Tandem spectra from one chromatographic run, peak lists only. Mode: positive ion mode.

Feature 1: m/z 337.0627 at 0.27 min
mz,intensity
62.982,3
72.081,2
80.948,2
103.985,2
104.992,1
132.003,17
134.019,1
138.053,7
146.019,6
160.035,3
164.030,3
175.046,9
178.009,6
182.042,2
189.061,2
203.077,15
204.025,29
217.056,7
221.053,2
221.088,5
233.051,6
235.067,2
247.067,7
261.046,3
265.065,1
279.057,16
293.073,1
337.062,100

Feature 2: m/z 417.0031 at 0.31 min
mz,intensity
62.982,4
80.948,4
135.003,3
180.904,2
199.991,27
204.025,2
255.033,10
269.049,5
309.040,2
323.021,8
337.037,6
359.043,8
381.026,100

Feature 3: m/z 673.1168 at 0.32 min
mz,intensity
111.037,3
132.003,4
199.991,6
204.024,6
255.035,4
279.055,4
315.046,5
315.080,64
337.063,100
359.040,4
381.025,39
430.772,4
673.111,5

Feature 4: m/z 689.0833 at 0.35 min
mz,intensity
76.101,4
190.986,6
191.957,5
294.271,7
315.080,100
353.036,23
396.994,14
549.455,6
619.282,6

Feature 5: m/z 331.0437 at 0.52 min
mz,intensity
56.965,30
125.108,12
128.002,4
130.018,5
142.017,8
144.033,8
156.034,5
162.008,5
164.023,13
181.066,12
190.038,5
197.061,7
199.076,29
200.023,5
201.054,11
217.086,7
219.066,5
223.039,4
225.055,68
231.065,5
243.065,60
245.045,5
251.035,5
261.076,19
269.045,38
287.055,100
305.066,35
331.047,57

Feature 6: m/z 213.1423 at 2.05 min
mz,intensity
84.960,11
103.915,6
117.996,5
129.048,30
145.033,6
145.043,34
149.873,5
179.100,14
195.132,22
197.112,8
197.189,5
213.142,100

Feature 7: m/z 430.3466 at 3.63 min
mz,intensity
85.028,5
95.086,3
129.937,2
145.101,2
209.133,3
216.183,2
217.189,5
227.143,4
245.154,3
258.225,3
323.267,6
337.252,3
341.281,5
358.283,20
359.289,100
377.299,37

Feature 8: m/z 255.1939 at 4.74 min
mz,intensity
84.960,19
92.914,7
195.138,21
204.887,8
214.031,9
232.929,20
255.194,100

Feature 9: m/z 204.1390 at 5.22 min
mz,intensity
56.084,3
70.057,3
72.938,6
77.890,3
84.960,14
102.970,3
113.964,46
131.974,18
146.831,3
154.990,5
204.139,100

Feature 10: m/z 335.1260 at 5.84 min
mz,intensity
157.134,8
271.121,13
276.100,7
289.131,26
331.288,8
335.126,100

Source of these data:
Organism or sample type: Homo sapiens
MS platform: Q Exactive
Study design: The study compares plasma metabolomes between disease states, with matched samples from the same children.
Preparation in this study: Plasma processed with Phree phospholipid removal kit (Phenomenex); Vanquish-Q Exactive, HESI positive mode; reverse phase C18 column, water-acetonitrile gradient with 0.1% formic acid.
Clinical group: Kawasaki disease, acute illness
Material: blood plasma
Extract: methanol-water 4:1
Method: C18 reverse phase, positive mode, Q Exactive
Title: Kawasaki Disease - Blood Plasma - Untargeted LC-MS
